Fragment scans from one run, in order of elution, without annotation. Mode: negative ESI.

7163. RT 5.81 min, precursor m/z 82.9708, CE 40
- BIG PEAKS (over 33%): 61.4035,70.2725

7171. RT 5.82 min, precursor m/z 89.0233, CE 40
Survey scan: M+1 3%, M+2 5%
- BIG PEAKS (over 33%): 89.0233
- SMALL PEAKS (up to 8%): 71.0127,87.0078

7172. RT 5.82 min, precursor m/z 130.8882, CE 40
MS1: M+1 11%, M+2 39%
- BIG PEAKS (over 33%): 130.8882
- SMALL PEAKS (up to 8%): 102.9876,115.9190

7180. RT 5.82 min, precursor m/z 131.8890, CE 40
- BIG PEAKS (over 33%): 131.8890
- MID-SIZE PEAKS (8 to 33%): 115.9192

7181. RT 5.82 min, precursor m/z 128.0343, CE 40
- BIG PEAKS (over 33%): 128.0347
- MID-SIZE PEAKS (8 to 33%): 61.9873,63.9164

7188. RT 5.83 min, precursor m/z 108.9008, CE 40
- BIG PEAKS (over 33%): 108.9009,68.3632

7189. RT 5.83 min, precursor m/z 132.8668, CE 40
- BIG PEAKS (over 33%): 132.8660
- MID-SIZE PEAKS (8 to 33%): 92.0240
- SMALL PEAKS (up to 8%): 115.9193,99.9245,107.0347

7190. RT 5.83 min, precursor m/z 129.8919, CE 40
- BIG PEAKS (over 33%): 129.8918
- MID-SIZE PEAKS (8 to 33%): 102.9876
- SMALL PEAKS (up to 8%): 64.9270

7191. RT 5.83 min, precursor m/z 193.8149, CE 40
- BIG PEAKS (over 33%): 160.8413
- MID-SIZE PEAKS (8 to 33%): 158.8459
- SMALL PEAKS (up to 8%): 61.9872,193.8152,164.9628

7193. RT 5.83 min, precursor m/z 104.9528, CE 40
- BIG PEAKS (over 33%): 92.9586
- MID-SIZE PEAKS (8 to 33%): 94.9566

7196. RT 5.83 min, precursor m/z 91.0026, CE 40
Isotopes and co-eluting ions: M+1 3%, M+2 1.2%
- BIG PEAKS (over 33%): 75.1462,75.6022

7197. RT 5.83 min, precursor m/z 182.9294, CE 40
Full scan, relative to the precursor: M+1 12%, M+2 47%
- BIG PEAKS (over 33%): 61.9872,182.9293

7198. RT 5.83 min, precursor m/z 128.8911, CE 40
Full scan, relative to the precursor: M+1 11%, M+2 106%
- BIG PEAKS (over 33%): 128.8912
- SMALL PEAKS (up to 8%): 102.9870,61.9869

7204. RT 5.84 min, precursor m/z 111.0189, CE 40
- BIG PEAKS (over 33%): 111.0191
- MID-SIZE PEAKS (8 to 33%): 68.9945

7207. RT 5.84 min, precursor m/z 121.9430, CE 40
- BIG PEAKS (over 33%): 61.9871,94.9559
- MID-SIZE PEAKS (8 to 33%): 93.9596,94.0282,78.9611

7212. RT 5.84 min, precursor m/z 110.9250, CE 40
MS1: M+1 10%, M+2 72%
- BIG PEAKS (over 33%): 110.9250
- SMALL PEAKS (up to 8%): 68.9947,86.0133,66.9814

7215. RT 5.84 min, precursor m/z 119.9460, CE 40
- BIG PEAKS (over 33%): 61.9872,92.9588
- SMALL PEAKS (up to 8%): 76.9636,80.0585

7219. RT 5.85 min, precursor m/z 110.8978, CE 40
- BIG PEAKS (over 33%): 110.8979,68.9946,80.0704

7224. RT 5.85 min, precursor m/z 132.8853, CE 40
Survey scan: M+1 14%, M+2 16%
- BIG PEAKS (over 33%): 132.8859
- SMALL PEAKS (up to 8%): 92.0247,115.9198,99.9252,84.0419,98.0780

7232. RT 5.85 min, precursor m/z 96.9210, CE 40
- BIG PEAKS (over 33%): 78.9578
- MID-SIZE PEAKS (8 to 33%): 96.9204
- SMALL PEAKS (up to 8%): 80.0566,80.0798

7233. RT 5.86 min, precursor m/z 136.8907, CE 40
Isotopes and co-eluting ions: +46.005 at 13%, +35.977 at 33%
- BIG PEAKS (over 33%): 110.9249
- MID-SIZE PEAKS (8 to 33%): 94.9300,136.8910
- SMALL PEAKS (up to 8%): 61.9872,96.9587

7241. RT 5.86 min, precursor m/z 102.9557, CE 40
- BIG PEAKS (over 33%): 92.9585,53.3031,60.5131

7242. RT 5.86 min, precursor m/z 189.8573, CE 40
- BIG PEAKS (over 33%): 143.8642
- MID-SIZE PEAKS (8 to 33%): 61.9873,161.8746,189.8563,145.8613
- SMALL PEAKS (up to 8%): 102.9471,144.8657

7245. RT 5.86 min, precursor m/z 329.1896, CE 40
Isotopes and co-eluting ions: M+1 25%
- BIG PEAKS (over 33%): 329.1923,130.8879,128.8906,160.8408,138.9183,155.9096
- MID-SIZE PEAKS (8 to 33%): 96.9799

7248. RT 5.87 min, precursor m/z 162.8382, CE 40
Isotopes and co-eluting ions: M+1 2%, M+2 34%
- BIG PEAKS (over 33%): 162.8383
- SMALL PEAKS (up to 8%): 162.8891

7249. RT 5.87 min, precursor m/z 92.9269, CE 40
- BIG PEAKS (over 33%): 92.9269
- SMALL PEAKS (up to 8%): 54.1658,88.6790,55.9284

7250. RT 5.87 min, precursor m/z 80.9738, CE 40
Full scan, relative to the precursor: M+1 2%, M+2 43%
- BIG PEAKS (over 33%): 58.4857

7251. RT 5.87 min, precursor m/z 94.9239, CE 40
- BIG PEAKS (over 33%): 94.9238,78.9579
- SMALL PEAKS (up to 8%): 79.9558

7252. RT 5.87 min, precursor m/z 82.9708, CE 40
- BIG PEAKS (over 33%): 70.0817,60.9923,74.9317,63.0072,74.0174,63.9301

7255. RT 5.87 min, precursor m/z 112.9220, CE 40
- BIG PEAKS (over 33%): 112.9221
- MID-SIZE PEAKS (8 to 33%): 68.9946
- SMALL PEAKS (up to 8%): 102.9877,85.0260

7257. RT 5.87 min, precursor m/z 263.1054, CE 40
- BIG PEAKS (over 33%): 148.9487,120.9537,104.9587
- MID-SIZE PEAKS (8 to 33%): 157.9073,150.9461,122.9506,149.9494,61.9869,159.9044,130.8883,158.9073,106.9561,132.8845
- SMALL PEAKS (up to 8%): 110.9245

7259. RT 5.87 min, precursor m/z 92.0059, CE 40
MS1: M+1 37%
- BIG PEAKS (over 33%): 82.7710

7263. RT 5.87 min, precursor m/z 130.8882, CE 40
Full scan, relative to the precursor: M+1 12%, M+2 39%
- BIG PEAKS (over 33%): 130.8882
- SMALL PEAKS (up to 8%): 102.9874,115.9200

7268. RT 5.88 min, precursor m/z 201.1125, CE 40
- BIG PEAKS (over 33%): 164.8353
- MID-SIZE PEAKS (8 to 33%): 166.8324,201.1131,139.1117,165.8361,163.8384
- SMALL PEAKS (up to 8%): 183.1026,141.8679,80.9156,164.8615

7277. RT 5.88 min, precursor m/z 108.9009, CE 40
- BIG PEAKS (over 33%): 108.9008,89.2460

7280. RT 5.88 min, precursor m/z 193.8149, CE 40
- BIG PEAKS (over 33%): 160.8412
- MID-SIZE PEAKS (8 to 33%): 158.8459
- SMALL PEAKS (up to 8%): 61.9872,193.8145

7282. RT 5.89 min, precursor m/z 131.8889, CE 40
- BIG PEAKS (over 33%): 131.8891
- MID-SIZE PEAKS (8 to 33%): 115.9202
- SMALL PEAKS (up to 8%): 109.1663,67.1050

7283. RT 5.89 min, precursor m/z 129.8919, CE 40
- BIG PEAKS (over 33%): 129.8918
- MID-SIZE PEAKS (8 to 33%): 102.9871,61.9872
- SMALL PEAKS (up to 8%): 85.0653

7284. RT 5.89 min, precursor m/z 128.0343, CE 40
- BIG PEAKS (over 33%): 128.0345
- MID-SIZE PEAKS (8 to 33%): 61.9872,73.1077

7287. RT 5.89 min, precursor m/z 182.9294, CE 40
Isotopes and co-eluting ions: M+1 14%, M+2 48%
- BIG PEAKS (over 33%): 61.9872,182.9294

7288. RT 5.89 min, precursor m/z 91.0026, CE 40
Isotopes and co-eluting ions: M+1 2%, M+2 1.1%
- BIG PEAKS (over 33%): 67.7889,60.4707

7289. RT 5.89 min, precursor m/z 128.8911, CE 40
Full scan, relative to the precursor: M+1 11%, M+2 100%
- BIG PEAKS (over 33%): 128.8912
- SMALL PEAKS (up to 8%): 61.9874,88.0399

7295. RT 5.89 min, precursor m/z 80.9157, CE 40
- BIG PEAKS (over 33%): 80.9157
- SMALL PEAKS (up to 8%): 75.0139

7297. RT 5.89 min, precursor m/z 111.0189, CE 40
- BIG PEAKS (over 33%): 111.0193,68.9942
- MID-SIZE PEAKS (8 to 33%): 55.0646

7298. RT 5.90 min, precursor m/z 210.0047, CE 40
- BIG PEAKS (over 33%): 61.9872

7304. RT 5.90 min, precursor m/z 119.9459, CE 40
- BIG PEAKS (over 33%): 61.9872
- MID-SIZE PEAKS (8 to 33%): 92.9586
- SMALL PEAKS (up to 8%): 119.9466

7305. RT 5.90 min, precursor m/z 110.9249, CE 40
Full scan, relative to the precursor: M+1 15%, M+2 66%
- BIG PEAKS (over 33%): 110.9249
- MID-SIZE PEAKS (8 to 33%): 68.9941
- SMALL PEAKS (up to 8%): 62.0426

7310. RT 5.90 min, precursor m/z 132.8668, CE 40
- BIG PEAKS (over 33%): 132.8660
- MID-SIZE PEAKS (8 to 33%): 92.0243,115.9186
- SMALL PEAKS (up to 8%): 99.9255,107.0326

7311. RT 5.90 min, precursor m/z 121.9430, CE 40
- BIG PEAKS (over 33%): 61.9872
- MID-SIZE PEAKS (8 to 33%): 94.9556,94.0279,65.0160
- SMALL PEAKS (up to 8%): 86.0497

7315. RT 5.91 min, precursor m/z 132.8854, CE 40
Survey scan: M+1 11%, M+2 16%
- BIG PEAKS (over 33%): 132.8859
- SMALL PEAKS (up to 8%): 92.0246,115.9205,99.9253,115.9818

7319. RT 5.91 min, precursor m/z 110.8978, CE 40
- BIG PEAKS (over 33%): 68.9942,110.8981

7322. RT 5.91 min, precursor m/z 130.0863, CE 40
- BIG PEAKS (over 33%): 130.0864
- MID-SIZE PEAKS (8 to 33%): 61.9871,102.9876

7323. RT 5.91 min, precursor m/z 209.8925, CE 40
- BIG PEAKS (over 33%): 61.9873

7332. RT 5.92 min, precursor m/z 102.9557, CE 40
- BIG PEAKS (over 33%): 92.9587,56.6743

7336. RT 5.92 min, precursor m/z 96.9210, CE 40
- BIG PEAKS (over 33%): 78.9581,96.9208
- SMALL PEAKS (up to 8%): 64.4176

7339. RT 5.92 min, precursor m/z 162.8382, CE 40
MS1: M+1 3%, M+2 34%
- BIG PEAKS (over 33%): 162.8384
- SMALL PEAKS (up to 8%): 162.8907,162.9001

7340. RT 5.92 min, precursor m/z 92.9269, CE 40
- BIG PEAKS (over 33%): 92.9269
- SMALL PEAKS (up to 8%): 60.0870,85.3882

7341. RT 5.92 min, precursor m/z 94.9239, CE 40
- BIG PEAKS (over 33%): 94.9238
- MID-SIZE PEAKS (8 to 33%): 78.9580
- SMALL PEAKS (up to 8%): 68.9868,88.8796

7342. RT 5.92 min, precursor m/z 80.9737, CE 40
- BIG PEAKS (over 33%): 80.9157

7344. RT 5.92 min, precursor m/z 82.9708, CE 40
- BIG PEAKS (over 33%): 77.7821,80.0498,54.7406,66.4085,53.9940,54.2889,80.0965,56.7795,50.1742,52.7287,61.6235,55.3359,68.8757,62.5067

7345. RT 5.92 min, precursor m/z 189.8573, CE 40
- BIG PEAKS (over 33%): 143.8642
- MID-SIZE PEAKS (8 to 33%): 61.9873,161.8755,189.8572,145.8615
- SMALL PEAKS (up to 8%): 102.9470,144.8637

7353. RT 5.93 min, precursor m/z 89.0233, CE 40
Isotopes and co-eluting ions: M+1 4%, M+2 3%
- BIG PEAKS (over 33%): 89.0233
- SMALL PEAKS (up to 8%): 71.0127,87.0073,54.9272

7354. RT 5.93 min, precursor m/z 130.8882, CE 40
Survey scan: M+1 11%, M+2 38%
- BIG PEAKS (over 33%): 130.8883
- SMALL PEAKS (up to 8%): 127.0580

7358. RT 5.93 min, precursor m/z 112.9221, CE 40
- BIG PEAKS (over 33%): 112.9219
- MID-SIZE PEAKS (8 to 33%): 68.9947,108.3689,59.1964
- SMALL PEAKS (up to 8%): 72.1157,68.7041,80.1355

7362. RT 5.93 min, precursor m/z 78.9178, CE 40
- BIG PEAKS (over 33%): 78.9178
- MID-SIZE PEAKS (8 to 33%): 78.9580

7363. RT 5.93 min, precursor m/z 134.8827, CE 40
- BIG PEAKS (over 33%): 92.0244,61.9873,99.9246
- MID-SIZE PEAKS (8 to 33%): 78.9171,93.0328

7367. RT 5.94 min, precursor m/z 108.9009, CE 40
- BIG PEAKS (over 33%): 108.9014,57.6664

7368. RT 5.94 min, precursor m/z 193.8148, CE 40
- BIG PEAKS (over 33%): 160.8413
- MID-SIZE PEAKS (8 to 33%): 158.8459
- SMALL PEAKS (up to 8%): 193.8149,61.9873

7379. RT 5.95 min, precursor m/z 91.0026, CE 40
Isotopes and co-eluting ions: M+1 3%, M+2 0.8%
- BIG PEAKS (over 33%): 64.6473,80.0707

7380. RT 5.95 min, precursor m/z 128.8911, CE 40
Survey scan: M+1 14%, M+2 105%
- BIG PEAKS (over 33%): 128.8913
- SMALL PEAKS (up to 8%): 61.9872,80.0892,80.0613,104.0392

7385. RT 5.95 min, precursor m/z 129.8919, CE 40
- BIG PEAKS (over 33%): 129.8916
- MID-SIZE PEAKS (8 to 33%): 61.9874

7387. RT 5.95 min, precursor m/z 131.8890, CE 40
- BIG PEAKS (over 33%): 131.8889
- MID-SIZE PEAKS (8 to 33%): 115.9194
- SMALL PEAKS (up to 8%): 122.9834

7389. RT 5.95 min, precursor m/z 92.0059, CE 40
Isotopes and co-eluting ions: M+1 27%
- BIG PEAKS (over 33%): 69.0313,80.0553

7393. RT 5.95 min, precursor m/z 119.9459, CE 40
- BIG PEAKS (over 33%): 61.9872
- SMALL PEAKS (up to 8%): 92.9586,119.9456

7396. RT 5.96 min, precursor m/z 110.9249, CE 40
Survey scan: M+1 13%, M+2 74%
- BIG PEAKS (over 33%): 110.9249
- MID-SIZE PEAKS (8 to 33%): 68.9950

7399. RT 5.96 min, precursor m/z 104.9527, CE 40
- BIG PEAKS (over 33%): 87.7614,72.5232,92.9588

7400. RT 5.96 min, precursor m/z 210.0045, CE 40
- BIG PEAKS (over 33%): 61.9872

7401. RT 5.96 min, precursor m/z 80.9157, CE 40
- BIG PEAKS (over 33%): 80.9157

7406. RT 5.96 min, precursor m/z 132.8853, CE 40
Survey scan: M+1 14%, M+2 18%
- BIG PEAKS (over 33%): 132.8855
- SMALL PEAKS (up to 8%): 92.0241,115.9183

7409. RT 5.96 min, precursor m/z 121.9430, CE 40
- BIG PEAKS (over 33%): 61.9873
- SMALL PEAKS (up to 8%): 94.9557,94.0286,56.0419

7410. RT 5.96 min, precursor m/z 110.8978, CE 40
- BIG PEAKS (over 33%): 68.9945,110.8980

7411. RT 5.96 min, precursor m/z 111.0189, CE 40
- BIG PEAKS (over 33%): 111.0194,68.9948

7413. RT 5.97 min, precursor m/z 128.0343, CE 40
- BIG PEAKS (over 33%): 128.0341
- MID-SIZE PEAKS (8 to 33%): 61.9872,50.0278

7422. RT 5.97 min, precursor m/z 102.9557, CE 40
- BIG PEAKS (over 33%): 52.9696,56.2668

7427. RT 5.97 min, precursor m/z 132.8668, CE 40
- BIG PEAKS (over 33%): 132.8660
- SMALL PEAKS (up to 8%): 115.9194,92.0240,107.0341,127.1586

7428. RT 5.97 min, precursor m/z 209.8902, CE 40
- BIG PEAKS (over 33%): 61.9872

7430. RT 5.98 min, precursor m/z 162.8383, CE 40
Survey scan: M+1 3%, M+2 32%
- BIG PEAKS (over 33%): 162.8384
- SMALL PEAKS (up to 8%): 162.8878,162.9031

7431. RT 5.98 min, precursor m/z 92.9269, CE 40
- BIG PEAKS (over 33%): 92.9269
- SMALL PEAKS (up to 8%): 52.5784,84.0902

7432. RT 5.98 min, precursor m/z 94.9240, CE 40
- BIG PEAKS (over 33%): 94.9239
- MID-SIZE PEAKS (8 to 33%): 78.9579
- SMALL PEAKS (up to 8%): 79.9564

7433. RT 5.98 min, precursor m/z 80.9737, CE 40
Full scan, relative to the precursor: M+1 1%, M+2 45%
- BIG PEAKS (over 33%): 80.9157

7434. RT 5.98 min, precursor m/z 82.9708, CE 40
- BIG PEAKS (over 33%): 67.5964,74.5626

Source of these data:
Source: Homo sapiens
Mass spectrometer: Thermo Q Exactive HF-X Orbitrap
Strain: SNU-668 Erastin-resistant
Material: gastric cancer cells
Genotype: ESRP1 knockdown (shRNA)
Method: negative ion mode
This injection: chromatography: Reversed phase; ACQUITY UPLC HSS T3 (100 x 2.1 mm, 1.8 µm); treatment: Knockout
Data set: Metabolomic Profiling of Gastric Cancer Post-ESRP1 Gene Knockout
